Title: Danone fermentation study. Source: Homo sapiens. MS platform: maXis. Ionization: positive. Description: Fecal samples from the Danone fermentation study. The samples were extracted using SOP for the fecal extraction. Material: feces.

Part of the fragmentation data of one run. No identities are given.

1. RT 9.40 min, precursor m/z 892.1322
[(101.095 146) / (117.091 170) / (175.134 125) / (215.145 115) / (244.162 128) / (273.188 194) / (302.209 229) / (331.229 112) / (505.337 136) / (563.380 222) / (621.418 167) / (679.458 136) / (737.503 160) / (887.605 343) / (888.103 899) / (888.607 1000) / (889.107 393) / (889.611 127)]

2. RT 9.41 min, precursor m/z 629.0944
[(81.033 35) / (90.977 69) / (158.964 123) / (176.130 30) / (226.949 177) / (233.167 35) / (267.170 35) / (609.409 693) / (609.747 529) / (610.089 305) / (610.415 114) / (610.754 63) / (626.096 38) / (626.431 35) / (626.766 36) / (626.928 49) / (627.424 39) / (629.097 1000)]

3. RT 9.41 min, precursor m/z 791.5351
[(226.950 100) / (252.877 75) / (352.900 65) / (420.882 64) / (488.874 56) / (704.423 52) / (747.495 73) / (764.535 62) / (764.866 251) / (765.195 131) / (765.548 69) / (768.534 77) / (769.035 71) / (771.013 53) / (787.512 69) / (789.049 129) / (789.539 185) / (791.536 1000)]

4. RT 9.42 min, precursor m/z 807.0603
[(150.136 44) / (158.963 82) / (226.956 107) / (243.936 51) / (336.928 62) / (362.923 67) / (430.908 92) / (612.924 43) / (761.539 54) / (764.178 68) / (782.855 45) / (783.187 144) / (783.537 81) / (802.854 44) / (804.582 79) / (805.058 45) / (805.521 145) / (807.060 1000)]

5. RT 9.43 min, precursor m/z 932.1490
[(226.954 76) / (388.857 19) / (389.255 27) / (563.364 23) / (624.843 33) / (679.471 20) / (680.462 28) / (901.611 22) / (902.115 41) / (902.628 441) / (903.126 359) / (903.620 169) / (904.137 74) / (929.146 41) / (929.665 39) / (930.195 20) / (930.635 246) / (932.151 1000)]

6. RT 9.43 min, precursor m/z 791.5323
[(216.922 73) / (226.952 107) / (420.880 40) / (710.978 34) / (739.521 62) / (764.862 133) / (765.186 58) / (765.534 45) / (768.527 103) / (769.033 107) / (769.546 42) / (770.508 44) / (787.529 40) / (787.785 37) / (788.548 52) / (789.054 117) / (789.586 101) / (791.536 1000)]

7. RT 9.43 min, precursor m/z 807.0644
[(158.961 78) / (184.886 38) / (226.952 163) / (265.963 37) / (337.117 33) / (362.926 59) / (404.919 34) / (534.908 37) / (535.835 33) / (764.200 43) / (782.842 36) / (783.211 55) / (783.542 40) / (783.872 38) / (804.567 62) / (805.066 39) / (805.535 144) / (807.063 1000)]

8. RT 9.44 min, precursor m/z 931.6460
[(158.964 25) / (216.925 14) / (226.951 54) / (621.420 12) / (679.469 15) / (795.542 13) / (853.581 13) / (901.608 27) / (902.105 18) / (902.626 95) / (903.128 149) / (903.618 30) / (904.121 12) / (927.708 16) / (929.170 24) / (929.673 32) / (929.979 12) / (931.646 1000)]

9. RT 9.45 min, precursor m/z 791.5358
[(99.080 40) / (216.923 37) / (226.952 174) / (379.919 35) / (420.883 37) / (556.855 40) / (740.018 36) / (764.524 125) / (764.862 80) / (765.204 71) / (768.531 36) / (769.032 139) / (769.510 34) / (787.542 34) / (787.585 64) / (789.051 82) / (789.551 54) / (791.531 1000)]

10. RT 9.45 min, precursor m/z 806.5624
[(99.079 44) / (158.961 71) / (226.952 236) / (362.927 52) / (430.916 41) / (498.897 36) / (715.478 41) / (764.536 61) / (782.851 41) / (783.187 71) / (783.540 49) / (783.866 35) / (786.036 54) / (792.030 33) / (802.872 39) / (803.213 39) / (804.071 46) / (806.559 1000)]

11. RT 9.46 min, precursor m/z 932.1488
[(184.890 17) / (226.951 41) / (389.254 12) / (563.378 14) / (621.412 13) / (735.480 13) / (737.502 16) / (901.606 53) / (902.104 28) / (902.623 70) / (903.124 57) / (903.626 52) / (929.169 39) / (929.663 41) / (930.174 22) / (930.519 16) / (930.640 229) / (932.150 1000)]

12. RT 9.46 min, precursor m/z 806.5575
[(90.978 43) / (158.964 115) / (226.953 215) / (294.940 44) / (337.101 42) / (362.919 33) / (430.916 50) / (498.878 47) / (498.913 58) / (566.886 30) / (628.099 30) / (782.856 75) / (783.192 89) / (783.512 35) / (802.532 38) / (804.074 58) / (804.576 38) / (806.560 1000)]

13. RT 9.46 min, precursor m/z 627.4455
[(117.091 740) / (158.963 379) / (216.928 509) / (226.951 1000) / (233.176 349) / (247.831 568) / (286.859 473) / (313.196 414) / (325.221 396) / (331.204 420) / (447.294 426) / (545.365 485) / (609.415 420) / (609.773 544) / (619.406 402) / (622.425 461) / (624.629 337) / (625.398 746)]

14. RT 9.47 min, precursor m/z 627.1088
[(81.032 636) / (90.977 472) / (99.082 472) / (175.134 517) / (215.147 989) / (216.925 455) / (226.954 625) / (267.176 562) / (286.857 653) / (325.220 483) / (380.250 801) / (389.252 773) / (429.292 653) / (447.291 881) / (467.309 705) / (505.335 591) / (563.376 1000) / (621.419 455)]

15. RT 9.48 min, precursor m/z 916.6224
[(90.977 33) / (101.096 39) / (117.092 31) / (157.120 33) / (175.134 30) / (226.951 150) / (273.191 31) / (302.212 64) / (419.298 30) / (737.472 38) / (893.615 110) / (894.119 65) / (894.634 49) / (895.122 34) / (911.646 33) / (914.145 38) / (914.639 54) / (916.626 1000)]

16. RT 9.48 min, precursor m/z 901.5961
[(87.044 16) / (226.954 38) / (430.915 16) / (498.894 15) / (841.931 14) / (849.578 12) / (850.078 13) / (856.095 15) / (873.091 17) / (878.597 78) / (879.102 57) / (879.598 25) / (880.614 23) / (898.931 15) / (899.116 75) / (899.288 19) / (899.620 89) / (901.599 1000)]

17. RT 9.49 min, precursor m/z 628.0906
[(81.032 28) / (158.965 38) / (186.122 34) / (226.953 100) / (247.830 27) / (331.219 31) / (371.248 29) / (389.251 44) / (409.268 36) / (438.285 35) / (447.300 71) / (467.311 35) / (496.832 43) / (505.336 55) / (563.369 41) / (621.423 59) / (626.446 29) / (628.091 1000)]

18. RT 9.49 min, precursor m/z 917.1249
[(116.080 33) / (117.091 99) / (175.134 42) / (226.952 99) / (233.174 82) / (244.164 37) / (273.186 41) / (447.301 39) / (505.355 37) / (621.412 35) / (737.497 68) / (795.551 41) / (893.623 60) / (894.120 108) / (914.142 90) / (914.649 48) / (915.614 150) / (917.127 1000)]

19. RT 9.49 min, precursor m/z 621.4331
[(81.030 85) / (226.953 82) / (247.829 117) / (248.166 79) / (267.182 148) / (331.211 106) / (409.267 133) / (438.289 116) / (447.294 159) / (496.327 124) / (563.381 114) / (618.080 108) / (618.400 116) / (618.747 978) / (619.083 1000) / (619.369 325) / (619.409 575) / (619.747 218)]

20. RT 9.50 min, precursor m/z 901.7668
[(87.060 30) / (158.994 10) / (226.994 45) / (431.003 10) / (567.005 15) / (850.741 11) / (878.764 70) / (879.261 53) / (879.756 31) / (880.260 12) / (880.767 16) / (899.116 21) / (899.228 14) / (899.296 71) / (899.439 12) / (899.684 12) / (899.795 97) / (901.771 1000)]

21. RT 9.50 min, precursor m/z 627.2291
[(81.047 459) / (99.100 683) / (117.114 607) / (215.184 526) / (226.994 680) / (244.214 604) / (247.875 773) / (267.227 613) / (305.931 559) / (325.278 507) / (380.318 477) / (389.325 667) / (409.345 544) / (438.369 465) / (447.374 713) / (505.427 571) / (563.484 674) / (621.542 1000)]

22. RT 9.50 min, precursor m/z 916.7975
[(87.060 34) / (99.099 31) / (117.114 47) / (158.996 26) / (175.168 38) / (226.996 30) / (447.371 31) / (563.485 37) / (564.479 22) / (621.535 22) / (679.582 33) / (795.699 24) / (893.788 66) / (894.294 60) / (894.804 22) / (914.307 33) / (914.823 36) / (916.795 1000)]

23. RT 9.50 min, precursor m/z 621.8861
[(81.047 140) / (117.111 134) / (175.165 102) / (215.186 89) / (226.996 129) / (247.877 157) / (389.323 117) / (438.368 117) / (447.380 173) / (467.898 95) / (505.435 85) / (554.976 95) / (618.527 154) / (618.863 1000) / (619.198 866) / (619.531 779) / (619.866 277) / (620.202 95)]

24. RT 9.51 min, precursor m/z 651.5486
[(337.169 307) / (338.173 85) / (628.208 139) / (628.542 107) / (628.883 904) / (629.216 1000) / (629.288 47) / (629.550 477) / (629.879 229) / (630.218 105) / (648.241 65) / (648.558 82) / (649.568 42)]

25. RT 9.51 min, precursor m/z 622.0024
[(81.062 182) / (117.134 210) / (157.161 132) / (186.195 90) / (244.255 88) / (247.923 214) / (267.276 152) / (273.290 113) / (313.318 96) / (389.402 116) / (409.425 110) / (447.461 126) / (496.519 107) / (618.981 834) / (619.313 1000) / (619.645 645) / (619.984 264) / (620.318 106)]

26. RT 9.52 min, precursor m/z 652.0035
[(337.233 238) / (338.237 68) / (628.334 136) / (628.659 151) / (628.998 986) / (629.254 42) / (629.333 1000) / (629.670 552) / (630.002 295) / (630.338 127)]

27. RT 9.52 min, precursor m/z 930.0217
[(117.134 192) / (227.037 191) / (331.337 216) / (447.465 188) / (505.525 205) / (561.570 179) / (563.587 318) / (621.656 372) / (622.659 206) / (679.716 536) / (737.784 267) / (795.842 277) / (796.851 263) / (853.896 288) / (901.938 206) / (902.441 188) / (911.971 217) / (930.021 1000)]

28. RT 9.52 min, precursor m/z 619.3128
[(81.061 113) / (177.186 81) / (186.193 101) / (244.261 94) / (247.923 190) / (273.289 76) / (313.318 88) / (351.358 87) / (380.389 113) / (389.397 175) / (409.422 99) / (438.456 117) / (447.455 126) / (487.511 97) / (505.524 89) / (603.634 96) / (615.805 87) / (619.315 1000)]

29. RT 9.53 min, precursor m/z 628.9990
[(81.061 5) / (186.194 8) / (215.226 8) / (227.037 6) / (247.922 9) / (267.279 6) / (389.400 6) / (409.422 6) / (447.464 9) / (505.526 6) / (563.592 6) / (621.661 10) / (629.000 1000)]

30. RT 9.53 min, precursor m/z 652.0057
[(337.233 259) / (338.235 53) / (628.334 62) / (628.657 56) / (628.998 1000) / (629.333 862) / (629.406 43) / (629.669 741) / (630.004 261) / (630.339 159) / (630.674 46) / (648.674 47) / (649.684 59)]

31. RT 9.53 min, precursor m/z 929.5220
[(227.036 179) / (371.382 152) / (389.400 191) / (447.461 251) / (505.525 195) / (563.593 282) / (619.640 150) / (621.656 230) / (622.662 135) / (679.720 235) / (680.724 158) / (737.778 352) / (795.843 365) / (796.847 134) / (853.912 263) / (854.914 148) / (911.983 143) / (929.520 1000)]

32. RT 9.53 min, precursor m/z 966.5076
[(227.036 51) / (930.994 64) / (931.491 75) / (932.000 990) / (932.502 1000) / (933.005 556) / (933.502 231) / (934.004 79) / (966.506 72)]

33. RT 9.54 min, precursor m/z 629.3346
[(117.136 5) / (215.226 7) / (247.926 10) / (267.278 13) / (305.990 7) / (447.464 7) / (505.524 6) / (563.590 6) / (621.657 9) / (627.345 5) / (627.676 5) / (629.335 1000)]

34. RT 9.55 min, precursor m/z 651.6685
[(337.231 255) / (338.238 53) / (628.329 55) / (629.000 1000) / (629.336 948) / (629.670 480) / (630.000 252) / (630.342 89)]

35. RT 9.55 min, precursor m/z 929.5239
[(227.037 235) / (313.310 152) / (389.400 201) / (447.462 431) / (505.534 187) / (563.590 388) / (621.658 389) / (622.657 185) / (677.703 145) / (679.719 535) / (680.726 171) / (737.781 488) / (795.851 335) / (796.846 139) / (853.914 204) / (854.914 155) / (911.974 269) / (929.525 1000)]

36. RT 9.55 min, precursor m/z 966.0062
[(227.036 73) / (930.989 49) / (931.494 79) / (932.001 945) / (932.502 1000) / (933.006 562) / (933.512 207) / (934.002 81)]

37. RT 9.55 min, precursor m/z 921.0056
[(99.118 47) / (117.136 92) / (244.256 87) / (273.291 69) / (331.356 52) / (389.411 55) / (563.585 46) / (621.656 72) / (679.715 58) / (853.909 46) / (893.953 69) / (894.463 82) / (894.966 57) / (916.971 703) / (917.473 1000) / (917.976 505) / (918.479 238) / (918.975 84)]

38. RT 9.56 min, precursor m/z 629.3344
[(117.135 6) / (247.923 9) / (248.259 5) / (267.279 7) / (273.289 7) / (305.988 6) / (325.345 6) / (447.464 7) / (505.526 5) / (563.590 8) / (621.664 9) / (629.335 1000)]

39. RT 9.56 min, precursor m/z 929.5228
[(99.117 124) / (101.134 104) / (227.038 106) / (445.443 108) / (447.462 180) / (505.529 243) / (563.591 291) / (564.594 115) / (621.660 392) / (622.662 192) / (679.718 400) / (737.781 323) / (738.783 139) / (795.847 316) / (796.849 147) / (853.914 224) / (911.970 169) / (929.521 1000)]

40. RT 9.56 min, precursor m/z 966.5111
[(227.037 48) / (931.490 42) / (932.000 912) / (932.501 1000) / (933.006 548) / (933.507 230) / (934.008 82) / (966.509 41)]

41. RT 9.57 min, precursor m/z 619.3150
[(81.062 165) / (117.135 140) / (186.195 122) / (215.224 124) / (244.263 109) / (247.927 173) / (267.277 128) / (273.292 167) / (380.392 137) / (389.403 155) / (409.424 144) / (438.454 127) / (438.959 154) / (447.464 201) / (467.484 167) / (496.522 138) / (505.525 115) / (619.316 1000)]

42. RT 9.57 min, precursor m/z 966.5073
[(227.037 44) / (931.500 56) / (931.999 989) / (932.501 1000) / (933.003 504) / (933.503 210) / (934.004 85) / (966.510 69)]

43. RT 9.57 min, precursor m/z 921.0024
[(117.134 110) / (175.199 72) / (233.262 74) / (244.260 93) / (273.288 81) / (302.323 93) / (331.352 82) / (505.532 72) / (563.588 88) / (679.718 75) / (853.907 71) / (893.956 68) / (894.461 66) / (916.969 719) / (917.471 1000) / (917.972 650) / (918.474 263) / (918.973 104)]

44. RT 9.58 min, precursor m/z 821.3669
[(159.025 131) / (217.003 84) / (227.037 230) / (363.072 90) / (448.079 65) / (628.646 56) / (628.947 56) / (630.015 58) / (747.775 64) / (764.474 57) / (765.132 64) / (791.448 68) / (797.849 101) / (798.854 57) / (801.186 72) / (817.878 72) / (818.404 92) / (821.365 1000)]

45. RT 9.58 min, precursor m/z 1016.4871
[(227.037 146) / (931.469 41) / (932.003 783) / (932.504 1000) / (933.004 630) / (933.507 115) / (934.013 75)]

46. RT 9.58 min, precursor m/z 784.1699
[(91.011 120) / (101.108 43) / (159.028 60) / (227.036 139) / (350.363 46) / (629.341 55) / (630.002 50) / (655.676 49) / (764.484 152) / (764.813 95) / (765.144 95) / (767.805 55) / (768.819 45) / (780.811 138) / (781.822 116) / (782.173 71) / (782.517 122) / (784.168 1000)]

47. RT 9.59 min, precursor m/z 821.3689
[(99.120 49) / (217.010 46) / (227.037 145) / (252.968 35) / (293.310 46) / (629.695 50) / (765.487 42) / (785.810 43) / (787.338 58) / (797.849 79) / (798.372 49) / (798.857 69) / (799.517 37) / (817.900 43) / (818.899 68) / (819.388 61) / (819.857 40) / (821.368 1000)]

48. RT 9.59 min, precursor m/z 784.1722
[(87.079 66) / (227.037 106) / (233.263 55) / (295.053 70) / (363.069 49) / (380.067 66) / (548.187 47) / (629.326 82) / (629.668 47) / (707.648 51) / (764.488 83) / (764.805 53) / (766.145 57) / (780.804 55) / (781.501 91) / (781.843 112) / (782.173 133) / (784.174 1000)]

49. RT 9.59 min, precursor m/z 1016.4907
[(227.041 69) / (931.464 72) / (932.001 959) / (932.505 1000) / (933.006 384) / (933.509 297) / (934.004 43) / (1012.546 54)]

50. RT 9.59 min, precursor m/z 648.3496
[(337.230 103) / (338.232 41) / (629.002 1000) / (629.337 878) / (629.666 508) / (630.005 167) / (630.348 68) / (646.675 53) / (648.355 228)]

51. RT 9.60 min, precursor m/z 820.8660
[(157.183 46) / (227.038 195) / (244.033 46) / (363.076 41) / (431.077 60) / (448.070 42) / (584.101 39) / (629.335 39) / (786.301 58) / (797.849 42) / (798.357 40) / (802.530 29) / (816.865 40) / (817.545 32) / (818.396 65) / (818.880 91) / (819.335 35) / (820.868 1000)]

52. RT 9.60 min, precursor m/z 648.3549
[(227.039 53) / (337.232 357) / (338.240 61) / (629.001 1000) / (629.116 40) / (629.263 70) / (629.336 969) / (629.669 515) / (630.002 276) / (630.344 73) / (646.670 72) / (648.353 467)]

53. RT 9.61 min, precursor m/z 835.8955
[(87.077 55) / (117.146 47) / (157.183 50) / (159.022 156) / (227.040 541) / (295.055 49) / (306.323 52) / (363.067 157) / (431.081 143) / (497.024 47) / (499.093 54) / (567.103 68) / (783.155 109) / (784.158 48) / (814.865 48) / (824.183 45) / (833.905 51) / (835.896 1000)]

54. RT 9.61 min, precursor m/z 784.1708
[(203.202 46) / (229.228 41) / (364.050 54) / (429.449 47) / (629.333 78) / (749.747 46) / (763.313 56) / (764.486 65) / (764.820 111) / (777.525 44) / (781.503 80) / (781.848 133) / (782.167 74) / (782.349 78) / (782.418 59) / (782.532 103) / (782.603 59) / (784.174 1000)]

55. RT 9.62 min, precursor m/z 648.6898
[(337.233 333) / (629.002 1000) / (629.269 53) / (629.334 732) / (629.669 463) / (630.003 153) / (630.332 53) / (646.678 50) / (648.690 707)]

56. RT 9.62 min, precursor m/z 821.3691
[(159.026 49) / (217.004 42) / (227.036 189) / (363.063 64) / (516.084 46) / (768.821 82) / (769.308 42) / (785.818 39) / (786.533 38) / (786.825 38) / (797.856 77) / (798.366 65) / (798.866 86) / (818.369 39) / (818.885 64) / (819.400 39) / (819.830 40) / (821.366 1000)]

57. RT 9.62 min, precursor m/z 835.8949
[(159.021 118) / (184.956 40) / (197.188 40) / (217.006 83) / (226.976 50) / (227.038 491) / (229.181 42) / (295.044 51) / (363.064 223) / (364.041 53) / (431.078 203) / (496.522 39) / (563.614 43) / (567.101 127) / (783.822 81) / (817.600 40) / (831.929 51) / (835.899 1000)]

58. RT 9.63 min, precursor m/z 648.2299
[(90.995 29) / (226.997 40) / (337.168 166) / (338.173 47) / (466.400 23) / (628.533 24) / (628.880 536) / (629.218 409) / (629.548 244) / (629.879 80) / (646.543 45) / (646.581 27) / (648.230 1000)]

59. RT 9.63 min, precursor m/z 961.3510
[(99.104 43) / (158.994 53) / (216.959 47) / (226.993 127) / (337.169 83) / (352.967 43) / (908.282 48) / (930.798 199) / (931.301 226) / (931.821 1000) / (932.322 779) / (932.824 534) / (933.324 119) / (958.541 48) / (958.847 87) / (959.380 52) / (959.835 493) / (961.353 969)]

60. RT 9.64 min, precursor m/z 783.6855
[(149.052 36) / (158.994 41) / (226.991 170) / (314.171 28) / (362.995 42) / (467.392 32) / (698.010 28) / (749.017 28) / (764.684 105) / (765.375 32) / (779.424 31) / (780.589 32) / (780.658 47) / (781.192 32) / (781.676 57) / (781.722 39) / (782.022 62) / (783.687 1000)]

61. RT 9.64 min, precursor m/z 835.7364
[(87.060 78) / (99.099 74) / (226.993 510) / (362.997 190) / (377.158 43) / (430.993 85) / (467.399 76) / (532.431 43) / (563.485 47) / (566.990 88) / (628.904 45) / (704.748 50) / (783.000 65) / (783.337 56) / (804.463 52) / (833.257 57) / (833.749 56) / (835.735 1000)]

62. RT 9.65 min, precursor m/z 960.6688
[(216.919 24) / (226.950 100) / (337.107 21) / (795.567 15) / (930.619 109) / (931.128 108) / (931.639 255) / (932.019 15) / (932.150 274) / (932.648 101) / (933.145 26) / (938.663 18) / (957.208 16) / (957.658 21) / (958.180 60) / (958.557 24) / (958.690 51) / (960.669 1000)]

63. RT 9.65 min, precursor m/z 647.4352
[(90.978 52) / (226.953 77) / (243.943 34) / (247.156 35) / (247.830 34) / (248.170 39) / (313.207 34) / (337.107 209) / (611.426 34) / (611.896 34) / (628.085 47) / (628.417 32) / (628.765 367) / (629.098 481) / (629.429 115) / (629.769 87) / (644.098 34) / (647.438 1000)]

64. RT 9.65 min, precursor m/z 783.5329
[(226.954 62) / (228.139 27) / (379.921 31) / (437.276 27) / (447.899 39) / (492.896 25) / (498.897 26) / (546.747 30) / (583.402 40) / (698.477 30) / (739.513 29) / (764.529 33) / (780.030 34) / (780.518 31) / (781.541 59) / (781.636 26) / (781.890 57) / (783.533 1000)]

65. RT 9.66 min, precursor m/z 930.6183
[(87.042 20) / (117.089 16) / (158.965 17) / (226.952 54) / (244.163 16) / (273.189 16) / (795.551 14) / (878.610 15) / (879.096 12) / (907.620 79) / (908.124 66) / (908.624 74) / (909.123 23) / (911.621 14) / (921.169 12) / (928.137 93) / (928.643 83) / (930.625 1000)]

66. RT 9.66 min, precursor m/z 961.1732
[(226.953 35) / (737.510 16) / (907.620 16) / (930.628 113) / (931.066 19) / (931.127 70) / (931.648 187) / (932.152 92) / (932.650 60) / (933.144 26) / (957.182 15) / (957.693 18) / (958.192 36) / (958.328 15) / (958.696 39) / (959.185 38) / (959.663 303) / (961.173 1000)]

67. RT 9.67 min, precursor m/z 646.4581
[(81.030 385) / (99.079 274) / (215.146 220) / (233.183 207) / (247.833 446) / (267.177 691) / (305.877 242) / (306.212 210) / (313.197 220) / (337.104 475) / (371.235 207) / (563.387 264) / (628.761 1000) / (629.099 675) / (629.431 398) / (640.788 258) / (642.860 194) / (643.597 207)]

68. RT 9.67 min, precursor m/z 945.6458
[(115.076 33) / (226.949 90) / (233.175 26) / (270.982 34) / (487.338 30) / (737.513 29) / (853.588 29) / (881.589 30) / (894.623 28) / (909.613 26) / (921.633 59) / (922.647 107) / (923.000 26) / (923.144 50) / (923.659 53) / (943.164 30) / (943.672 65) / (945.649 1000)]

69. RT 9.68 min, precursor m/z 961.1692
[(226.951 19) / (563.372 12) / (930.622 88) / (931.120 62) / (931.639 49) / (932.156 31) / (932.644 19) / (933.149 13) / (957.657 22) / (958.191 38) / (958.687 50) / (959.194 16) / (959.537 11) / (959.660 247) / (961.170 1000)]

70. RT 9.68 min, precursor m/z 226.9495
[(90.977 1000) / (158.964 599) / (184.202 43)]

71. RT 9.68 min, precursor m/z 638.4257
[(81.030 45) / (117.088 45) / (158.966 78) / (175.136 80) / (186.120 50) / (226.952 236) / (247.830 110) / (325.210 59) / (337.095 51) / (362.925 118) / (409.269 61) / (409.768 43) / (430.912 124) / (438.292 53) / (467.305 48) / (467.818 65) / (636.106 73) / (638.426 1000)]

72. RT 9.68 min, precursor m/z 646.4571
[(99.079 426) / (215.146 415) / (226.952 333) / (247.831 470) / (267.185 378) / (305.873 426) / (337.101 1000) / (380.754 326) / (409.270 400) / (438.292 333) / (447.300 400) / (505.330 500) / (525.357 441) / (563.377 600) / (628.765 585) / (643.425 304) / (644.106 292) / (646.451 407)]

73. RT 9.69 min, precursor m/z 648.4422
[(117.092 9) / (186.123 12) / (215.143 7) / (244.168 11) / (247.829 9) / (273.184 7) / (337.106 47) / (389.248 9) / (438.287 8) / (447.292 9) / (563.381 9) / (621.419 8) / (628.074 7) / (628.756 20) / (629.094 19) / (646.449 12) / (646.797 7) / (648.443 1000)]

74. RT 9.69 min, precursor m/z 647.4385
[(101.094 37) / (117.091 55) / (186.122 42) / (244.161 35) / (247.831 44) / (273.188 32) / (337.104 143) / (380.249 43) / (447.295 42) / (467.309 56) / (505.345 54) / (563.376 61) / (611.378 31) / (619.404 33) / (621.413 32) / (628.756 87) / (629.091 66) / (647.437 1000)]
